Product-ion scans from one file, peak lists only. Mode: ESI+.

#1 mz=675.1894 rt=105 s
strong (>30%): 300.0518 339.0588 463.1019
medium (5-30%): 301.0504 308.0378 340.0575 471.0883 537.0546 582.0522 675.1894

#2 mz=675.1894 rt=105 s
strong (>30%): 349.0896

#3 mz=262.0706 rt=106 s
strong (>30%): 223.0637 262.0706
medium (5-30%): 223.5653

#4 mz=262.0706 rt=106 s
strong (>30%): 107.0492 184.0568 193.0621
medium (5-30%): 79.0218 98.9756 128.0229 137.0284 158.9968 177.0071 223.0639

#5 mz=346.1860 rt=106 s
strong (>30%): 346.1860

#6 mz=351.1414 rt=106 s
strong (>30%): 351.1412

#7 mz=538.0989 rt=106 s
strong (>30%): 346.1860 351.1414 538.0989
medium (5-30%): 347.1890 352.1447 407.1732 529.1508

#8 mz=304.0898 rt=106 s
strong (>30%): 304.0898
medium (5-30%): 265.0822

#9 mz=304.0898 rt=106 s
strong (>30%): 62.0192 64.0150 223.9438 225.9391 265.0843
medium (5-30%): 71.9300 92.0291 179.9547 241.9545 243.9514

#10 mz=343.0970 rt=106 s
strong (>30%): 343.0970

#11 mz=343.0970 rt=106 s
strong (>30%): 265.0822
medium (5-30%): 92.0278 139.0752 184.0570 223.0643

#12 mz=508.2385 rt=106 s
strong (>30%): 508.2384

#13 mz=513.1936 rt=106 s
strong (>30%): 513.1928

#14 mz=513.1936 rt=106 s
strong (>30%): 513.1943

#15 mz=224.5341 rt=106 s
strong (>30%): 176.0711 185.5268 224.5341

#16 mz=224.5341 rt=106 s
strong (>30%): 62.0194 79.0220 130.0658 165.0072 183.0179
medium (5-30%): 61.0115 137.0126 150.9519 152.9900 155.0228

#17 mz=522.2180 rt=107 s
strong (>30%): 522.2180

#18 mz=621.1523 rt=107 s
strong (>30%): 583.2050 621.1523
medium (5-30%): 584.2080

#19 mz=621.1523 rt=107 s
strong (>30%): 543.1375
medium (5-30%): 237.0431 381.0845

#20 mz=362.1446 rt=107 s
strong (>30%): 211.1691 362.1446

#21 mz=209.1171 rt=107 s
strong (>30%): 209.1172
medium (5-30%): 191.1067

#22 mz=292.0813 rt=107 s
strong (>30%): 209.1172 253.0743 292.0813
medium (5-30%): 210.1206
weak (<5%): 250.0794 254.0716

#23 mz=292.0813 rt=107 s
strong (>30%): 79.0217
medium (5-30%): 214.0676 265.0748 283.0850
weak (<5%): 63.9983 98.9755 158.9966 177.0071 223.0661 284.0874

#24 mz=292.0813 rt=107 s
strong (>30%): 79.0217
medium (5-30%): 214.0671 265.0746 283.0849
weak (<5%): 80.0250 98.9755 101.0032 116.9857 158.9964 177.0069

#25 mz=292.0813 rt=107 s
strong (>30%): 79.0218
medium (5-30%): 101.0034 265.0753 283.0869

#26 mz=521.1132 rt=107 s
strong (>30%): 221.0258 281.0470 323.0574 443.0992
medium (5-30%): 192.9602 263.0374 279.0684 335.0570 341.0689 383.0782

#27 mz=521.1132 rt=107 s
strong (>30%): 221.0262 281.0474 323.0571 443.0979

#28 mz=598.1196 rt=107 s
strong (>30%): 209.1172 253.0743 406.2071 411.1625 521.1135
medium (5-30%): 407.2105 427.1276 467.1946 520.1061 598.1198

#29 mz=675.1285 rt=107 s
strong (>30%): 636.1213 675.1285
medium (5-30%): 241.0968 637.1226 644.1086
weak (<5%): 638.1236

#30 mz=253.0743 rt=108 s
strong (>30%): 209.1172 253.0743
medium (5-30%): 210.1206
weak (<5%): 250.0794

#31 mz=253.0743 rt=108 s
strong (>30%): 79.0217
medium (5-30%): 92.0278 98.9757 158.9967 177.0068 192.9621 223.0627
weak (<5%): 116.9855

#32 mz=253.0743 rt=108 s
strong (>30%): 79.0217
medium (5-30%): 98.9755 158.9968 209.1175

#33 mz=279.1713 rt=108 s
strong (>30%): 176.0093 240.9883 256.9607
medium (5-30%): 177.0070 183.9955 191.9783 219.0108 219.9734 247.0058 273.9635

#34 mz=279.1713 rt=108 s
strong (>30%): 86.0971
medium (5-30%): 79.0221 92.0271 105.0703 149.0238 162.0445 171.0498 201.0514 279.1707

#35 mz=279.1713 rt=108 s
strong (>30%): 86.0971
medium (5-30%): 171.0499

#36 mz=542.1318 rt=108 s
strong (>30%): 191.9548 293.9861 294.9941

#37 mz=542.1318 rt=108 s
strong (>30%): 92.0282 191.9547

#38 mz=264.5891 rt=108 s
strong (>30%): 201.0514 245.5937 264.5891

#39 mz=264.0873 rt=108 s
strong (>30%): 264.0873
medium (5-30%): 201.0514 245.5937

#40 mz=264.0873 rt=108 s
strong (>30%): 92.0281 101.0036 107.0869 158.9545 176.9902 195.0005 237.0114

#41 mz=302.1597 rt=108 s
strong (>30%): 201.0507 240.0577 302.1597
medium (5-30%): 264.5880

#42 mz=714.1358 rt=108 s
strong (>30%): 714.1355
weak (<5%): 713.1285

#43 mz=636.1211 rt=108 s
strong (>30%): 241.0968 467.0970 636.1213
medium (5-30%): 468.1018

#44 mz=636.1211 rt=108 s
strong (>30%): 123.0441 139.0388 197.0119 237.0059 245.0445 247.0606 521.0919 521.5916 597.1161

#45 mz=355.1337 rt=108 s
strong (>30%): 277.1191 355.1337
medium (5-30%): 278.1229 322.1658

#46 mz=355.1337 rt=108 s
strong (>30%): 79.0218 84.0450 120.0812 166.0868 231.1139 277.1196

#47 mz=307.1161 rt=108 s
strong (>30%): 264.0873 302.1607
medium (5-30%): 201.0514 240.0587 265.0849 303.1639 307.1161

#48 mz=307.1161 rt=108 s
strong (>30%): 307.1165

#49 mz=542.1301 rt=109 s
strong (>30%): 264.0864 303.0936 542.1302
medium (5-30%): 304.0908

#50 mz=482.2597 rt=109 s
strong (>30%): 135.1169
medium (5-30%): 87.0445 115.0389 133.0496

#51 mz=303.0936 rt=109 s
strong (>30%): 303.0936
medium (5-30%): 201.0508

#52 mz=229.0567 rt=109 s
strong (>30%): 229.0567

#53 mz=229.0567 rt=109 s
strong (>30%): 79.0217
medium (5-30%): 56.9655 61.0114 116.0052 150.9514 168.9617 215.0958
weak (<5%): 160.0482 197.0855 223.0634

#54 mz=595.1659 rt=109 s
strong (>30%): 595.1660

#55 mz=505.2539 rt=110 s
strong (>30%): 300.0605 371.1964 422.1653 505.2539
medium (5-30%): 372.1997 423.1678

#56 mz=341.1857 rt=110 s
strong (>30%): 341.1858

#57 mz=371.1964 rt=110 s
strong (>30%): 300.0605 371.1964

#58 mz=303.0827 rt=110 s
strong (>30%): 62.0192 165.0069 223.9438 224.9460 225.0096
medium (5-30%): 61.0114 63.0225 183.0177 224.9115 242.9560

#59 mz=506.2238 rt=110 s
strong (>30%): 506.2236

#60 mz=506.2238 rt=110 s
strong (>30%): 85.0289 147.0808

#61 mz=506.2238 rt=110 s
strong (>30%): 92.0267 147.0808

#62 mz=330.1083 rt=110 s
strong (>30%): 92.0294 291.1012

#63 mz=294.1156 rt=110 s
strong (>30%): 177.1637 213.1849 254.1006 255.1084 272.0929 294.1156
medium (5-30%): 195.1745 271.0965

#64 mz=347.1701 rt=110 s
strong (>30%): 330.1075 347.1701
medium (5-30%): 331.1085

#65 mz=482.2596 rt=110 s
strong (>30%): 330.1075 347.1701 482.2596
medium (5-30%): 331.1085

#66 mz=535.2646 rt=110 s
strong (>30%): 174.0911 373.2112 535.2630
medium (5-30%): 200.1283 327.2069

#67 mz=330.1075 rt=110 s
strong (>30%): 330.1075

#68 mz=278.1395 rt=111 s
strong (>30%): 278.1395

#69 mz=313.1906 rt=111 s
strong (>30%): 313.1907

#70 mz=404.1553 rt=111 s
strong (>30%): 404.1553
medium (5-30%): 401.1587

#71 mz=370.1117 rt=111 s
strong (>30%): 370.1118

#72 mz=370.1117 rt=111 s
strong (>30%): 331.1043

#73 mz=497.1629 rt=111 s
strong (>30%): 497.1624
medium (5-30%): 92.0273

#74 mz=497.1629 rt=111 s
strong (>30%): 497.1632

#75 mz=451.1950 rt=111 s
strong (>30%): 207.1387 249.0730 312.0981 446.2398 451.1951
medium (5-30%): 313.0964 351.1045 447.2432

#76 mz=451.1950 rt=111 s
strong (>30%): 451.1944
medium (5-30%): 92.0271

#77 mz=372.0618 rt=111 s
strong (>30%): 319.0424 372.0620
medium (5-30%): 320.0482

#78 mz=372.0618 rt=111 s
strong (>30%): 85.0287 319.0447 342.0604
medium (5-30%): 71.0497 92.0303 333.0545

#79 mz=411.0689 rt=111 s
strong (>30%): 372.0620 411.0690
medium (5-30%): 373.0635 380.0486

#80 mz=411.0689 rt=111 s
strong (>30%): 85.0290 319.0440 342.0603 372.0620 393.0128
medium (5-30%): 71.0497 79.0216 83.0497 92.0273 333.0552

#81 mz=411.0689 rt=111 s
strong (>30%): 85.0289 319.0456 342.0603

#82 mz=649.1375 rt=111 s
strong (>30%): 649.1388

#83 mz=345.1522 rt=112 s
strong (>30%): 345.1519
medium (5-30%): 92.0303

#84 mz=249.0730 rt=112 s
strong (>30%): 249.0730

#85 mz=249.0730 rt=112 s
strong (>30%): 79.0220 116.0058 134.9791 149.0966 152.9900 171.0593 187.0024 188.9253 188.9977 212.9933

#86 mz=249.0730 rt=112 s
strong (>30%): 79.0220 149.0963 159.0074 187.0021 188.9251 188.9969

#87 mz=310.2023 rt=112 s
strong (>30%): 310.2023

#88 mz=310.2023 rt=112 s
strong (>30%): 310.2029

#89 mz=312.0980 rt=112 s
strong (>30%): 312.0981

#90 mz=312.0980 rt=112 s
strong (>30%): 79.0220 92.0287 157.1017 273.0908

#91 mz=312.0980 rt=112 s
strong (>30%): 79.0220 92.0263 176.9901 195.0007 273.0899

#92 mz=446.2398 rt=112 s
strong (>30%): 312.0981 446.2398
medium (5-30%): 313.0964 351.1045

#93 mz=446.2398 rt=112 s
strong (>30%): 92.0289 157.1019 175.1130 231.1384 249.1492
medium (5-30%): 233.1550

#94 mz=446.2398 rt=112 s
strong (>30%): 157.1018 231.1395 249.1491

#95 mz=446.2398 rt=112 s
strong (>30%): 249.1494

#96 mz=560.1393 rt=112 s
strong (>30%): 207.1387 249.0730 312.0981 446.2398 451.1951 507.2274 560.1393
medium (5-30%): 313.0964 351.1045 447.2432

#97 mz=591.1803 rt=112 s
strong (>30%): 485.1690 513.1652

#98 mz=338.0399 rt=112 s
strong (>30%): 221.0807 299.0325 319.0424 338.0399
medium (5-30%): 320.0482

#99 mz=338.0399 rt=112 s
strong (>30%): 79.0218 269.0318 299.0325 319.0444
medium (5-30%): 97.0284

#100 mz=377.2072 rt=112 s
strong (>30%): 377.2072

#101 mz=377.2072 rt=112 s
strong (>30%): 177.0549 234.1122 377.2077

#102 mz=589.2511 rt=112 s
strong (>30%): 353.1101 589.2511
medium (5-30%): 351.1056

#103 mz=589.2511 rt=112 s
strong (>30%): 247.1340 265.1450

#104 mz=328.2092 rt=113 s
strong (>30%): 328.2092
medium (5-30%): 164.1069

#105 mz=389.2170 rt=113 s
strong (>30%): 389.2170
medium (5-30%): 300.1087

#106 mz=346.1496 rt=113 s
strong (>30%): 346.1497
medium (5-30%): 300.1087

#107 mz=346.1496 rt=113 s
strong (>30%): 57.0706 79.0217 92.0259 227.0551 283.1176 329.1219 346.1512

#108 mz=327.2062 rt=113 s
strong (>30%): 327.2062
medium (5-30%): 164.1069

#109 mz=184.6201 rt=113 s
strong (>30%): 164.1069
medium (5-30%): 184.6201
weak (<5%): 165.1100

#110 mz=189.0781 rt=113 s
strong (>30%): 164.1069
medium (5-30%): 189.0781
weak (<5%): 165.1100 185.1220

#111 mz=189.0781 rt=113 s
strong (>30%): 174.0549 189.0782
medium (5-30%): 78.0137 158.0598 160.0757

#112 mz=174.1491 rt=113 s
strong (>30%): 174.1491

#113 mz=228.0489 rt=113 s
strong (>30%): 150.0345 150.9514 159.0403

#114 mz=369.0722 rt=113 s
strong (>30%): 232.1452 307.0305 369.0722

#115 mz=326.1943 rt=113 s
strong (>30%): 326.1943
medium (5-30%): 163.0990

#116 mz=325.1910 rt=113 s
strong (>30%): 325.1909
weak (<5%): 163.0990

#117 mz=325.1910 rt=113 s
strong (>30%): 325.1907
medium (5-30%): 184.0753 187.0008 307.1802
weak (<5%): 81.0701 160.0752 172.0756 247.0043 253.1331 307.1443

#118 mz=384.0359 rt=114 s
strong (>30%): 369.0710 384.0359
